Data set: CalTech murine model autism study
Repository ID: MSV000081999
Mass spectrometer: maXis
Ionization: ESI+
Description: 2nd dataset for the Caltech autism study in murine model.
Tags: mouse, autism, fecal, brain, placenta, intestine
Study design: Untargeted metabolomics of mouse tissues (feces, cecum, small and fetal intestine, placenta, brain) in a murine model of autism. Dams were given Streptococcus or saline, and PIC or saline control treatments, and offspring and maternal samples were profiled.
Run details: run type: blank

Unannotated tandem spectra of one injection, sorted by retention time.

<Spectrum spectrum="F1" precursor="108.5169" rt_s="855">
<mz_array>87.003 86.005 96.009 97.951 95.011 90.947 77.998 90.901 98.895 99.070</mz_array>
<intensity_array>999 302 131 123 118 105 101 92 88 53</intensity_array>
</Spectrum>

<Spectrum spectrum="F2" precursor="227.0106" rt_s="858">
<mz_array>158.011 140.003 98.975 185.986 113.963 84.958 162.992 176.026 144.982 116.984</mz_array>
<intensity_array>999 807 520 324 300 239 230 220 216 192</intensity_array>
</Spectrum>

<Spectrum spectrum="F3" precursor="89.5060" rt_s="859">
<mz_array>87.004 77.997 86.005 86.951 82.996 87.118 88.004</mz_array>
<intensity_array>999 243 53 35 32 32 30</intensity_array>
</Spectrum>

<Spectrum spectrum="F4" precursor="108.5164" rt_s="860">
<mz_array>87.003 96.009 77.997 95.007 100.944 90.904</mz_array>
<intensity_array>999 302 236 108 89 70</intensity_array>
</Spectrum>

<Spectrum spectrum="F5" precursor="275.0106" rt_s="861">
<mz_array>191.973 132.957 173.963 214.989 233.994 209.977 155.979 142.948 233.005 149.984</mz_array>
<intensity_array>999 729 542 453 363 316 288 273 223 187</intensity_array>
</Spectrum>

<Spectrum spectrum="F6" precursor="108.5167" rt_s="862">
<mz_array>87.001 77.001 86.006 104.998 105.014 96.013 77.998 95.032 85.943</mz_array>
<intensity_array>999 622 357 336 296 285 245 224 194</intensity_array>
</Spectrum>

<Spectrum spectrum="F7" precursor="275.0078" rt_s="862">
<mz_array>191.969 209.984 214.988 251.988 233.987 173.962 132.956 192.979 142.954 188.988</mz_array>
<intensity_array>999 612 427 332 317 286 274 261 234 209</intensity_array>
</Spectrum>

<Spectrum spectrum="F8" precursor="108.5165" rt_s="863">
<mz_array>98.511 87.004 97.512 98.490 108.515 96.513 88.522 90.905</mz_array>
<intensity_array>999 300 254 116 116 106 78 74</intensity_array>
</Spectrum>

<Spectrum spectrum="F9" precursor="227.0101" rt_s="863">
<mz_array>140.001 158.008 98.975 184.988 125.984 203.993 161.966 113.967 116.984 144.975</mz_array>
<intensity_array>999 875 637 490 463 399 353 348 316 312</intensity_array>
</Spectrum>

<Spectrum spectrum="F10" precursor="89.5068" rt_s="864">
<mz_array>87.004 77.002 78.991 86.024 77.997 86.003</mz_array>
<intensity_array>999 140 63 52 50 43</intensity_array>
</Spectrum>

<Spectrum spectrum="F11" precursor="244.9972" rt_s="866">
<mz_array>221.982 175.974 156.981 222.987 132.964 177.007 174.990 193.986 155.975 176.982</mz_array>
<intensity_array>999 367 343 256 235 198 190 190 182 182</intensity_array>
</Spectrum>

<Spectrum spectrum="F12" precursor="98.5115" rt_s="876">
<mz_array>87.004 96.009 86.006 97.009</mz_array>
<intensity_array>999 688 549 213</intensity_array>
</Spectrum>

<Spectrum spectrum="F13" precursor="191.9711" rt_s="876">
<mz_array>191.971 173.961 150.969 132.957 168.946 142.954 125.964 102.025 167.967 144.962</mz_array>
<intensity_array>999 470 384 363 274 203 166 135 129 126</intensity_array>
</Spectrum>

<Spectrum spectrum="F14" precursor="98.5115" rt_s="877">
<mz_array>87.000 88.004 82.994 77.997 96.008</mz_array>
<intensity_array>999 736 666 420 420</intensity_array>
</Spectrum>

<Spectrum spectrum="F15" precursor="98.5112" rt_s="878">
<mz_array>87.002 96.007 97.007</mz_array>
<intensity_array>999 447 343</intensity_array>
</Spectrum>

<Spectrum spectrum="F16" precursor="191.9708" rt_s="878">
<mz_array>191.970 150.966 132.956 173.964 168.982 142.952 135.043 168.943 162.969 116.931</mz_array>
<intensity_array>999 681 620 467 210 191 184 184 180 168</intensity_array>
</Spectrum>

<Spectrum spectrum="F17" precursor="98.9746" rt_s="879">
<mz_array>98.975 87.004 96.012 97.008 95.008</mz_array>
<intensity_array>999 105 69 54 52</intensity_array>
</Spectrum>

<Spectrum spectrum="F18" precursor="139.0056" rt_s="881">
<mz_array>98.975 116.986 139.002 126.982 120.944 126.964 117.989 97.989 112.976 120.997</mz_array>
<intensity_array>999 687 505 163 118 99 87 80 76 61</intensity_array>
</Spectrum>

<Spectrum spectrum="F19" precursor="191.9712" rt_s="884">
<mz_array>191.969 132.958 150.968 173.957 174.970 142.953 182.050 80.948 135.045 149.013</mz_array>
<intensity_array>999 717 277 188 170 140 109 107 104 84</intensity_array>
</Spectrum>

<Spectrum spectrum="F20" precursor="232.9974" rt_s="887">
<mz_array>191.970 209.979 214.988 162.967 189.926 210.988 150.967 208.986 144.954 145.985</mz_array>
<intensity_array>999 463 296 220 174 164 155 151 145 141</intensity_array>
</Spectrum>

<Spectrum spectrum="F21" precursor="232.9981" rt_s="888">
<mz_array>173.961 191.969 209.982 192.973 150.937 232.997 131.951 149.962 132.955 215.996</mz_array>
<intensity_array>999 987 670 352 314 225 205 186 174 170</intensity_array>
</Spectrum>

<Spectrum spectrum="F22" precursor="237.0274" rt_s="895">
<mz_array>155.975 173.985 123.058 190.997 195.019 160.990 208.988 237.027 151.975 213.917</mz_array>
<intensity_array>999 225 211 147 142 133 119 110 101 101</intensity_array>
</Spectrum>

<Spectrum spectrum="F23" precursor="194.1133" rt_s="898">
<mz_array>132.958 155.972 173.984 194.116 150.969 142.953 107.049 171.991 191.972 111.981</mz_array>
<intensity_array>999 636 497 377 323 294 272 268 198 163</intensity_array>
</Spectrum>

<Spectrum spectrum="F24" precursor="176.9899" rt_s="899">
<mz_array>98.975 132.957 116.987 156.975 134.994 157.975 133.959 84.959 175.053 150.969</mz_array>
<intensity_array>999 430 347 235 200 173 171 149 135 127</intensity_array>
</Spectrum>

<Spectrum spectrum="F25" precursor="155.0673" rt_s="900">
<mz_array>132.958 111.983 142.954 150.969 100.944 130.963 109.988 133.961 129.992 153.065</mz_array>
<intensity_array>999 603 598 443 173 173 158 126 101 97</intensity_array>
</Spectrum>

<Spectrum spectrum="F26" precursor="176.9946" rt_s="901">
<mz_array>98.977 116.986 118.969 134.998 157.972 100.995 132.966 156.977 150.971 159.002</mz_array>
<intensity_array>999 450 207 168 168 157 157 123 120 98</intensity_array>
</Spectrum>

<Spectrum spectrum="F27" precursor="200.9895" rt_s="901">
<mz_array>98.977 175.986 116.987 157.977 158.016 131.997 177.008 155.978 159.006 195.021</mz_array>
<intensity_array>999 126 125 90 66 64 61 56 43 41</intensity_array>
</Spectrum>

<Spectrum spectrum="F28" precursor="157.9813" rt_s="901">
<mz_array>98.976 132.961 150.971 142.953 116.989 155.977 90.949 133.964 100.944 134.998</mz_array>
<intensity_array>999 878 546 311 196 173 119 78 71 55</intensity_array>
</Spectrum>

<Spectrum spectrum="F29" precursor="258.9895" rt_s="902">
<mz_array>155.976 173.989 98.976 177.010 158.997 116.990 195.017 197.004 209.981 150.972</mz_array>
<intensity_array>999 882 661 552 417 374 255 192 176 158</intensity_array>
</Spectrum>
